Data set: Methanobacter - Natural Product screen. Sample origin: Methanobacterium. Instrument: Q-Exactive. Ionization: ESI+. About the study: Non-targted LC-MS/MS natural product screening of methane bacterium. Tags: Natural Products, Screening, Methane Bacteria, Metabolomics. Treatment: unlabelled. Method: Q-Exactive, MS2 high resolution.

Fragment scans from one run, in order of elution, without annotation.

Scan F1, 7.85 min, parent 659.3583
ABUNDANT, >50%: 177.0883, 207.0988
LESS ABUNDANT, 10-50%: 283.1506
LOW ABUNDANCE, <10%: 163.0726, 237.1093, 239.1249, 253.1406

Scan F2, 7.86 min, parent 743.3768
ABUNDANT, >50%: 337.1590, 397.1804
LESS ABUNDANT, 10-50%: 177.0883, 207.0990, 367.1700, 429.2067
LOW ABUNDANCE, <10%: 305.1321, 307.1479, 369.1853, 399.1961

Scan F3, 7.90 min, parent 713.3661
ABUNDANT, >50%: 337.1592
LESS ABUNDANT, 10-50%: 367.1700, 369.1859, 651.3301
LOW ABUNDANCE, <10%: 163.0728, 177.0885, 207.0991, 413.2115

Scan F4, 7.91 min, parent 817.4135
ABUNDANT, >50%: 177.0884, 207.0989, 337.1592
LESS ABUNDANT, 10-50%: 283.1508, 367.1701, 381.1860
LOW ABUNDANCE, <10%: 253.1407, 351.1752, 383.2010, 413.2119

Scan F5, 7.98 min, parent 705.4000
ABUNDANT, >50%: 177.0887, 207.0994
LESS ABUNDANT, 10-50%: 283.1514
LOW ABUNDANCE, <10%: 89.0599, 101.0964, 143.0012, 244.2945, 513.1511, 639.7386, 668.9385

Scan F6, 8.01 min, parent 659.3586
ABUNDANT, >50%: 177.0885, 207.0991
LESS ABUNDANT, 10-50%: 163.0728, 283.1508
LOW ABUNDANCE, <10%: 91.9269, 239.1252, 253.1407, 269.1355

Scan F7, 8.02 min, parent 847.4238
ABUNDANT, >50%: 177.0884, 207.0990
LESS ABUNDANT, 10-50%: 283.1510, 337.1592, 381.1861
LOW ABUNDANCE, <10%: 301.1613, 351.1754, 367.1706, 383.2014, 397.1807

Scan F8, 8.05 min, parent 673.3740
ABUNDANT, >50%: 177.0882, 207.0988
LESS ABUNDANT, 10-50%: 283.1507
LOW ABUNDANCE, <10%: 253.1404

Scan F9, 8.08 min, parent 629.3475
ABUNDANT, >50%: 177.0883, 207.0988
LESS ABUNDANT, 10-50%: 163.0727, 253.1403, 283.1508, 337.1587
LOW ABUNDANCE, <10%: 91.9267, 239.1251, 373.3615, 593.3275

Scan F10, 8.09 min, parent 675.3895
ABUNDANT, >50%: 177.0883, 207.0988
LESS ABUNDANT, 10-50%: 178.0853, 178.0916, 208.1022, 283.1507
LOW ABUNDANCE, <10%: 179.0949, 209.1030, 209.1056, 284.1541

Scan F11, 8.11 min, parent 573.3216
ABUNDANT, >50%: 337.1590
LESS ABUNDANT, 10-50%: 177.0882, 207.0988, 279.1309, 426.1995, 573.3215
LOW ABUNDANCE, <10%: 100.8560, 423.7204, 455.9075, 511.2847

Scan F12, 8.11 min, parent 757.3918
ABUNDANT, >50%: 177.0882, 207.0988, 337.1589
LESS ABUNDANT, 10-50%: 305.1324, 310.1475, 367.1697, 369.1856, 381.1854, 399.1959, 413.2114

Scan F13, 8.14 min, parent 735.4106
ABUNDANT, >50%: 177.0882, 207.0987
LESS ABUNDANT, 10-50%: 283.1504
LOW ABUNDANCE, <10%: 173.0959, 253.1404

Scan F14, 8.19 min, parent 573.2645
ABUNDANT, >50%: 337.1596
LESS ABUNDANT, 10-50%: 177.0886, 207.0992, 397.1814
LOW ABUNDANCE, <10%: 59.0497, 89.0598, 353.1549, 384.1734, 517.2019, 573.2655

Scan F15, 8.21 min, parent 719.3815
ABUNDANT, >50%: 177.0880, 207.0986
LESS ABUNDANT, 10-50%: 91.9267, 253.1403, 283.1501
LOW ABUNDANCE, <10%: 215.0081, 463.5477, 635.6400, 702.8863, 719.3834

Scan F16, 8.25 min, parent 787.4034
ABUNDANT, >50%: 177.0881, 207.0986, 337.1586
LESS ABUNDANT, 10-50%: 283.1504, 305.1320, 310.1476, 367.1696, 369.1852, 381.1853, 413.2115

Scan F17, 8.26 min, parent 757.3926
ABUNDANT, >50%: 177.0881, 207.0986
LESS ABUNDANT, 10-50%: 337.1581, 523.2719
LOW ABUNDANCE, <10%: 299.1036, 449.4344, 458.2965, 539.4163, 542.9709, 754.8132

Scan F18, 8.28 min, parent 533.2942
ABUNDANT, >50%: 533.2938
LESS ABUNDANT, 10-50%: 263.1360, 337.1588
LOW ABUNDANCE, <10%: 135.0802, 163.0724, 173.0960, 177.0882, 207.0987, 293.1463, 427.1726

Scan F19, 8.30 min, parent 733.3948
ABUNDANT, >50%: 177.0881, 207.0987
LESS ABUNDANT, 10-50%: 283.1505
LOW ABUNDANCE, <10%: 253.1402, 301.1609, 329.1924

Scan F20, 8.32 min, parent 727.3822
ABUNDANT, >50%: 337.1586, 367.1695, 383.2007
LESS ABUNDANT, 10-50%: 351.1747, 381.1852
LOW ABUNDANCE, <10%: 177.0880, 253.1401, 369.1855, 694.9731, 715.4098

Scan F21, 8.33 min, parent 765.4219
ABUNDANT, >50%: 177.0881, 207.0986
LESS ABUNDANT, 10-50%: 283.1506
LOW ABUNDANCE, <10%: 129.1333, 253.1401, 260.3037, 419.2042, 549.2714, 570.0126, 709.9788

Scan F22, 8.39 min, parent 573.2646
ABUNDANT, >50%: 337.1584
LESS ABUNDANT, 10-50%: 177.0880, 197.0569, 207.0985, 222.1220, 277.1373, 573.2631
LOW ABUNDANCE, <10%: 59.0494, 429.1852, 444.2084

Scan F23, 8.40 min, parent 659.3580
ABUNDANT, >50%: 177.0881, 207.0985
LESS ABUNDANT, 10-50%: 163.0725, 283.1503
LOW ABUNDANCE, <10%: 239.1247, 253.1403, 452.2076, 481.4297, 494.7540, 574.5167

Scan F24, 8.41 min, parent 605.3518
ABUNDANT, >50%: 605.3513
LESS ABUNDANT, 10-50%: 177.0881, 335.1932
LOW ABUNDANCE, <10%: 89.0595, 163.0725, 221.0637, 263.1357, 365.2041, 423.7136, 454.2794

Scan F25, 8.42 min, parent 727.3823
ABUNDANT, >50%: 367.1697
LESS ABUNDANT, 10-50%: 177.0881, 337.1586, 351.1747, 381.1853, 413.2115
LOW ABUNDANCE, <10%: 207.0988, 399.1958, 611.7698, 673.6904

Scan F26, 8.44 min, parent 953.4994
ABUNDANT, >50%: 325.1588, 337.1587
LESS ABUNDANT, 10-50%: 293.1323
LOW ABUNDANCE, <10%: 217.0807, 249.1066, 639.3290

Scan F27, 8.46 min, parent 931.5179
ABUNDANT, >50%: 177.0880, 207.0987
LESS ABUNDANT, 10-50%: 253.1402, 283.1502
LOW ABUNDANCE, <10%: 126.0825, 239.1249, 454.1207, 531.3450, 749.5775, 900.0740

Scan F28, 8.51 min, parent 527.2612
ABUNDANT, >50%: 163.0727, 177.0883, 281.1140, 387.1563
LESS ABUNDANT, 10-50%: 165.0884, 207.0989, 337.1591, 495.2899
LOW ABUNDANCE, <10%: 151.0727, 451.2637

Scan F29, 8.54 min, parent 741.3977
ABUNDANT, >50%: 177.0882, 207.0988, 337.1588
LESS ABUNDANT, 10-50%: 310.1474, 351.1750, 369.1854, 381.1855, 383.2016, 427.2273, 741.3979

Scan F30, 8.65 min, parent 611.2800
ABUNDANT, >50%: 367.1696
LESS ABUNDANT, 10-50%: 177.0880, 305.1320, 337.1586, 399.1959
LOW ABUNDANCE, <10%: 163.0725, 207.0986, 261.1063, 307.1476, 369.1854

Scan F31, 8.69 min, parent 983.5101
ABUNDANT, >50%: 293.1324, 337.1588, 651.3292
LESS ABUNDANT, 10-50%: 261.1066, 369.1854, 413.2117, 575.2764, 607.3029, 639.3292
LOW ABUNDANCE, <10%: 91.9268

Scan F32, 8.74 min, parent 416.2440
ABUNDANT, >50%: 320.2555
LESS ABUNDANT, 10-50%: 140.0786, 231.1378, 232.1412, 250.1517, 375.2505
LOW ABUNDANCE, <10%: 139.0753, 167.1064, 303.9713, 375.2118

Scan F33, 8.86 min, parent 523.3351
ABUNDANT, >50%: 523.3345
LESS ABUNDANT, 10-50%: 319.1986
LOW ABUNDANCE, <10%: 91.9268, 163.0726, 177.0881, 207.0988, 227.1252, 337.1582, 364.2456, 417.2101

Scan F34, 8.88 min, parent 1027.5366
ABUNDANT, >50%: 337.1587, 357.1467
LESS ABUNDANT, 10-50%: 207.0986, 358.1502, 359.1425, 367.1696, 369.1850, 399.1956, 681.3387
LOW ABUNDANCE, <10%: 691.3052

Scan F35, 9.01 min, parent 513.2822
ABUNDANT, >50%: 177.0883, 513.2819
LESS ABUNDANT, 10-50%: 135.0804, 151.0727, 163.0725
LOW ABUNDANCE, <10%: 105.0699, 327.7329, 329.1297, 354.1023, 364.2795

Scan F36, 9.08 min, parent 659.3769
ABUNDANT, >50%: 177.0881, 659.3763
LESS ABUNDANT, 10-50%: 207.0988
LOW ABUNDANCE, <10%: 91.9276, 163.0725, 169.0835, 193.8900, 283.1507, 530.7547, 558.5803

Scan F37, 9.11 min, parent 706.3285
ABUNDANT, >50%: 69.0339
LESS ABUNDANT, 10-50%: 155.0703
LOW ABUNDANCE, <10%: 193.8898, 219.1847, 269.3362, 376.0275, 502.4464, 516.0820, 526.0840, 644.3445

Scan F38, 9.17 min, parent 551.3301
ABUNDANT, >50%: 347.1941, 551.3299
LESS ABUNDANT, 10-50%: 177.0882, 364.2457
LOW ABUNDANCE, <10%: 91.9269, 207.0989, 223.1303, 255.1698, 325.2115, 337.1591

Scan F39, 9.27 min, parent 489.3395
ABUNDANT, >50%: 420.1806
LESS ABUNDANT, 10-50%: 163.0727, 177.0882, 402.1696, 409.2920, 419.1772, 438.1910
LOW ABUNDANCE, <10%: 193.1194, 401.1658, 489.3391

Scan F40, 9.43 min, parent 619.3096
ABUNDANT, >50%: 177.0885, 293.2085
LESS ABUNDANT, 10-50%: 163.0728, 207.0991
LOW ABUNDANCE, <10%: 168.9184, 183.1953, 239.1253, 479.9762, 611.1624, 619.3111

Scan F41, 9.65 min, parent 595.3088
ABUNDANT, >50%: 177.0881, 595.3082
LESS ABUNDANT, 10-50%: 163.0725, 165.0882, 207.0987, 337.1588
LOW ABUNDANCE, <10%: 115.8782, 169.9013, 213.1611, 418.6865

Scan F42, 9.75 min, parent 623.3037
ABUNDANT, >50%: 177.0877, 623.3015
LESS ABUNDANT, 10-50%: 207.0984, 337.1575
LOW ABUNDANCE, <10%: 436.6609, 441.8516, 478.0376, 478.9921, 506.3121, 509.8328

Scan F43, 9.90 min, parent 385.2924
ABUNDANT, >50%: 385.2918
LESS ABUNDANT, 10-50%: 344.2248
LOW ABUNDANCE, <10%: 127.9697, 216.1331, 230.1528, 236.2625, 286.6906, 293.9844, 315.1553, 369.9583

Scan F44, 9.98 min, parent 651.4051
ABUNDANT, >50%: 177.0880, 207.0986
LESS ABUNDANT, 10-50%: 283.1503, 337.1586, 619.3783
LOW ABUNDANCE, <10%: 253.1401, 261.1063, 294.1163, 321.1273

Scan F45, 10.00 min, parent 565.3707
ABUNDANT, >50%: 177.0880
LESS ABUNDANT, 10-50%: 163.0724, 207.0986, 253.1401, 565.3702
LOW ABUNDANCE, <10%: 193.1193, 239.1249, 397.2706, 459.3073, 489.3174

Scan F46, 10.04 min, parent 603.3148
ABUNDANT, >50%: 177.0881, 207.0987, 603.3143
LESS ABUNDANT, 10-50%: 163.0724, 239.1248, 483.3649
LOW ABUNDANCE, <10%: 142.9383, 283.1504, 523.3576

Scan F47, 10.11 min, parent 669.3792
ABUNDANT, >50%: 177.0882, 207.0987
LESS ABUNDANT, 10-50%: 253.1404, 283.1505
LOW ABUNDANCE, <10%: 311.9264, 323.3622, 509.3871, 562.9551, 602.8290, 640.1323

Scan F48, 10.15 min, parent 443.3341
ABUNDANT, >50%: 443.3348
LESS ABUNDANT, 10-50%: 177.0885, 253.1226, 381.1859, 383.2017, 413.2123
LOW ABUNDANCE, <10%: 89.0597, 164.8626, 207.0992, 257.1227

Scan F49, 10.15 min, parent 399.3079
ABUNDANT, >50%: 287.0887
LESS ABUNDANT, 10-50%: 139.0730
LOW ABUNDANCE, <10%: 171.0054, 337.1591, 399.3085

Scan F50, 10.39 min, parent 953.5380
ABUNDANT, >50%: 207.0992
LESS ABUNDANT, 10-50%: 177.0885, 253.1408, 283.1511
LOW ABUNDANCE, <10%: 115.0755, 301.1615, 953.5445

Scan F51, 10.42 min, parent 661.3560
ABUNDANT, >50%: 661.3578
LESS ABUNDANT, 10-50%: 409.1626, 541.4081
LOW ABUNDANCE, <10%: 142.9388, 166.8425, 207.0992, 280.3248, 344.4189, 380.3297, 424.0051

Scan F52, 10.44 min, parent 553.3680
ABUNDANT, >50%: 491.3319
LESS ABUNDANT, 10-50%: 80.9481, 142.9387, 163.0729, 177.0886, 207.0990, 337.1595
LOW ABUNDANCE, <10%: 165.0886, 195.0989, 223.1305

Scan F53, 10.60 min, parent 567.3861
ABUNDANT, >50%: 177.0887, 277.1776, 505.3503
LESS ABUNDANT, 10-50%: 142.9389, 163.0730, 207.0993, 327.1606, 429.2980, 473.3243, 537.3769

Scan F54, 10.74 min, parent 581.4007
ABUNDANT, >50%: 177.0886, 207.0993
LESS ABUNDANT, 10-50%: 411.2874, 505.3504, 581.4033
LOW ABUNDANCE, <10%: 163.0730, 239.1255, 283.1513, 443.3135, 473.3242

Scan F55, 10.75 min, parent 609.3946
ABUNDANT, >50%: 177.0886, 207.0993
LESS ABUNDANT, 10-50%: 163.0730, 283.1512, 577.4272
LOW ABUNDANCE, <10%: 164.0763, 239.1253, 440.3223, 503.1948, 533.4019

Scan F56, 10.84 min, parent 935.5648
ABUNDANT, >50%: 177.0885, 207.0992, 283.1512
LESS ABUNDANT, 10-50%: 253.1409, 337.1595
LOW ABUNDANCE, <10%: 163.0729, 237.1098, 239.1254, 301.1616, 369.1861

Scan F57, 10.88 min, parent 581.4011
ABUNDANT, >50%: 177.0886, 207.0992
LESS ABUNDANT, 10-50%: 283.1511, 581.4030
LOW ABUNDANCE, <10%: 91.9278, 163.0730, 265.0936, 323.3751, 490.9822, 505.3506

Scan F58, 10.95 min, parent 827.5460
ABUNDANT, >50%: 177.0887, 207.0994
LESS ABUNDANT, 10-50%: 283.1514
LOW ABUNDANCE, <10%: 152.9502, 253.1413, 432.8977, 528.3257, 664.1154, 725.7174, 770.7960

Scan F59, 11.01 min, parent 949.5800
ABUNDANT, >50%: 207.0992, 283.1512
LESS ABUNDANT, 10-50%: 177.0885, 253.1407, 301.1618

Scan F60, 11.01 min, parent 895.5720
ABUNDANT, >50%: 177.0885, 207.0992
LESS ABUNDANT, 10-50%: 283.1512, 337.1592
LOW ABUNDANCE, <10%: 411.2867, 584.5482, 709.1607, 853.2317, 858.8577, 861.0707

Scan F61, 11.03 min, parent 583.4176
ABUNDANT, >50%: 177.0885
LESS ABUNDANT, 10-50%: 207.0991, 239.1253
LOW ABUNDANCE, <10%: 91.9277, 163.0728, 222.8089, 448.0482, 555.9473, 569.1900, 574.8165

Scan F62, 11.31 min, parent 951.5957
ABUNDANT, >50%: 177.0886, 207.0993, 283.1513
LESS ABUNDANT, 10-50%: 917.8576
LOW ABUNDANCE, <10%: 180.2155, 512.9583, 732.7614, 856.1856, 920.3917, 937.5353

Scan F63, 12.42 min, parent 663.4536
ABUNDANT, >50%: 439.2038, 495.2664
LESS ABUNDANT, 10-50%: 57.0704, 383.1412, 551.3289
LOW ABUNDANCE, <10%: 327.0781

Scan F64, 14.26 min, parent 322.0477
ABUNDANT, >50%: 308.0316, 322.0476
LESS ABUNDANT, 10-50%: 278.0213
LOW ABUNDANCE, <10%: 290.0214

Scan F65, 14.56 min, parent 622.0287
ABUNDANT, >50%: 622.0289
LESS ABUNDANT, 10-50%: 455.9871, 540.0055
LOW ABUNDANCE, <10%: 84.0165, 226.8060, 374.6970, 393.2759, 406.2063, 560.2858, 567.1826

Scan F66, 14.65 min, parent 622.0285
ABUNDANT, >50%: 622.0287
LESS ABUNDANT, 10-50%: 290.9263, 393.9707, 413.9767, 415.9726, 477.9886, 540.0052, 607.3018
LOW ABUNDANCE, <10%: 357.1735, 567.8350

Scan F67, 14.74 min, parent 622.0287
ABUNDANT, >50%: 622.0287
LESS ABUNDANT, 10-50%: 413.9761, 415.9719, 477.9883, 540.0054
LOW ABUNDANCE, <10%: 130.0957, 267.9406, 289.9426, 331.9534, 351.9597

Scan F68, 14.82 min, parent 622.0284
ABUNDANT, >50%: 622.0291
LESS ABUNDANT, 10-50%: 393.9707, 540.0058
LOW ABUNDANCE, <10%: 269.9366, 274.9315, 289.9423, 331.9528, 413.9766, 477.9884, 558.0153

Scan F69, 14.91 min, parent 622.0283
ABUNDANT, >50%: 622.0288
LESS ABUNDANT, 10-50%: 477.9886, 540.0052
LOW ABUNDANCE, <10%: 152.9073, 165.8391, 251.0873, 337.3226, 351.9601, 393.9701, 455.9873
